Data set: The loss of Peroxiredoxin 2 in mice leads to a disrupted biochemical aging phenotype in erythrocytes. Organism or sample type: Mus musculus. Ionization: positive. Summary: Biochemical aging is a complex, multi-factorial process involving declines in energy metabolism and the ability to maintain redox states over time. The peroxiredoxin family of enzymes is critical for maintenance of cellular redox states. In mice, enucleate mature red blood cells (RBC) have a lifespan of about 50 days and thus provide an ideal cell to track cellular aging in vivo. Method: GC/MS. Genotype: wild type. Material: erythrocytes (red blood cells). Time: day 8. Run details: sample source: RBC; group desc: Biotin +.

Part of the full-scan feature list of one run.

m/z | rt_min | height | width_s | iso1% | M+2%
186.1 | 3.03 | 1.7e7 | 2 | - | -
236.6 | 3.03 | 1.6e6 | 1 | - | -
184.3 | 3.04 | 3.7e6 | 2 | - | -
255.0 | 3.04 | 7.4e5 | 1 | - | -
235.3 | 3.04 | 5.5e5 | 1 | - | -
170.9 | 3.04 | 4.5e5 | 2 | - | -
221.1 | 3.05 | 5.9e7 | 1 | 22 | 12
205.1 | 3.05 | 4.4e6 | 1 | 23 | 26
217.5 | 3.05 | 4.2e5 | 1 | - | -
220.0 | 3.06 | 3.6e6 | 1 | - | -
219.1 | 3.06 | 1.6e6 | 1 | - | -
95.0 | 3.06 | 1.0e6 | 1 | - | -
218.3 | 3.06 | 9.4e5 | 1 | - | -
146.2 | 3.06 | 7.8e5 | 1 | - | -
187.0 | 3.09 | 7.8e5 | 2 | - | -
206.6 | 3.09 | 3.2e5 | 1 | - | -
72.0 | 3.10 | 5.3e6 | 2 | - | -
130.1 | 3.12 | 4.4e6 | 2 | - | -
144.2 | 3.12 | 1.5e6 | 2 | - | -
99.5 | 3.13 | 5.0e5 | 3 | - | -
244.1 | 3.14 | 3.8e5 | 1 | - | -
151.1 | 3.15 | 1.0e6 | 1 | - | -
147.1 | 3.18 | 1.0e7 | 1 | 17 | 7
153.0 | 3.18 | 5.2e6 | 1 | 15 | -
155.1 | 3.18 | 1.9e6 | 1 | 11 | 5
66.1 | 3.18 | 1.1e6 | 1 | - | -
146.2 | 3.18 | 8.1e5 | 1 | - | -
131.1 | 3.18 | 7.4e5 | 1 | - | -
181.1 | 3.18 | 6.9e5 | 1 | 19 | -
152.1 | 3.18 | 6.5e5 | 2 | - | -
145.6 | 3.18 | 5.6e5 | 2 | - | -
151.1 | 3.18 | 4.5e5 | 1 | - | -
93.0 | 3.18 | 3.8e5 | 1 | - | -
117.1 | 3.18 | 3.6e5 | 1 | - | -
52.1 | 3.18 | 3.3e5 | 1 | - | -
183.1 | 3.18 | 3.0e5 | 1 | - | -
79.1 | 3.18 | 2.9e5 | 1 | - | -
116.1 | 3.21 | 4.1e5 | 1 | - | -
206.7 | 3.22 | 3.0e5 | 2 | - | -
56.1 | 3.30 | 1.2e6 | 1 | - | -
69.1 | 3.30 | 7.2e5 | 1 | - | -
144.1 | 3.30 | 4.5e5 | 1 | - | -
59.1 | 3.30 | 3.6e5 | 2 | - | -
89.1 | 3.31 | 4.8e5 | 1 | 11 | -
143.1 | 3.35 | 5.1e5 | 1 | - | -
146.0 | 3.37 | 8.2e5 | 2 | - | -
147.1 | 3.37 | 1.1e7 | 1 | 17 | 8
203.2 | 3.37 | 1.1e6 | 1 | 17 | 9
66.1 | 3.37 | 1.1e6 | 1 | - | -
114.1 | 3.37 | 6.4e5 | 1 | - | -
131.1 | 3.37 | 5.7e5 | 1 | - | -
58.1 | 3.40 | 9.4e6 | 1 | - | -
101.1 | 3.40 | 7.5e6 | 1 | - | -
86.1 | 3.40 | 3.6e6 | 1 | 6 | -
72.1 | 3.40 | 3.3e6 | 2 | - | -
56.1 | 3.40 | 8.9e5 | 2 | - | -
68.1 | 3.41 | 1.1e6 | 1 | - | -
142.1 | 3.41 | 6.0e5 | 1 | - | -
57.1 | 3.41 | 5.0e5 | 2 | - | -
73.0 | 3.41 | 3.3e7 | 1 | - | -
70.1 | 3.41 | 2.2e7 | 1 | 8 | -
144.1 | 3.41 | 1.5e7 | 1 | 10 | 4
159.1 | 3.41 | 9.8e6 | 1 | 13 | 4
75.0 | 3.41 | 8.1e6 | 1 | 9 | -
116.1 | 3.41 | 5.6e6 | 1 | 13 | 3
102.1 | 3.41 | 5.0e6 | 1 | 14 | 4
74.1 | 3.41 | 4.3e6 | 1 | - | -
69.1 | 3.41 | 4.0e6 | 1 | - | -
158.1 | 3.41 | 3.0e6 | 1 | - | -
59.1 | 3.41 | 2.3e6 | 1 | - | -
100.1 | 3.41 | 1.4e6 | 2 | - | -
143.0 | 3.41 | 1.0e6 | 1 | - | -
142.3 | 3.41 | 8.9e5 | 1 | - | -
115.1 | 3.41 | 7.5e5 | 1 | - | -
55.1 | 3.41 | 6.6e5 | 1 | - | -
61.1 | 3.41 | 6.2e5 | 1 | 10 | -
131.1 | 3.41 | 6.2e5 | 1 | - | -
64.5 | 3.41 | 5.4e5 | 2 | - | -
60.1 | 3.41 | 5.4e5 | 1 | - | -
54.1 | 3.41 | 3.4e5 | 2 | - | -
156.7 | 3.41 | 3.1e5 | 1 | - | -
157.5 | 3.41 | 2.9e5 | 2 | - | -
64.7 | 3.42 | 5.1e5 | 1 | - | -
129.2 | 3.44 | 3.5e5 | 1 | - | -
130.1 | 3.45 | 5.5e6 | 1 | 13 | 4
158.1 | 3.45 | 8.2e5 | 1 | - | -
59.1 | 3.45 | 7.8e5 | 1 | - | -
172.1 | 3.49 | 8.0e5 | 1 | - | -
114.1 | 3.49 | 6.2e5 | 2 | - | -
174.1 | 3.50 | 2.5e7 | 1 | 17 | 7
100.0 | 3.50 | 2.1e7 | 1 | 12 | 5
73.0 | 3.50 | 2.0e7 | 1 | 8 | 5
59.1 | 3.50 | 6.7e6 | 1 | 7 | 3
86.1 | 3.50 | 4.1e6 | 1 | 12 | 5
130.1 | 3.50 | 2.4e6 | 1 | - | -
173.0 | 3.50 | 2.4e6 | 1 | - | -
72.0 | 3.50 | 1.5e6 | 1 | - | -
189.2 | 3.50 | 1.3e6 | 1 | - | -
117.1 | 3.50 | 1.0e6 | 1 | - | -
131.1 | 3.50 | 8.4e5 | 1 | - | -
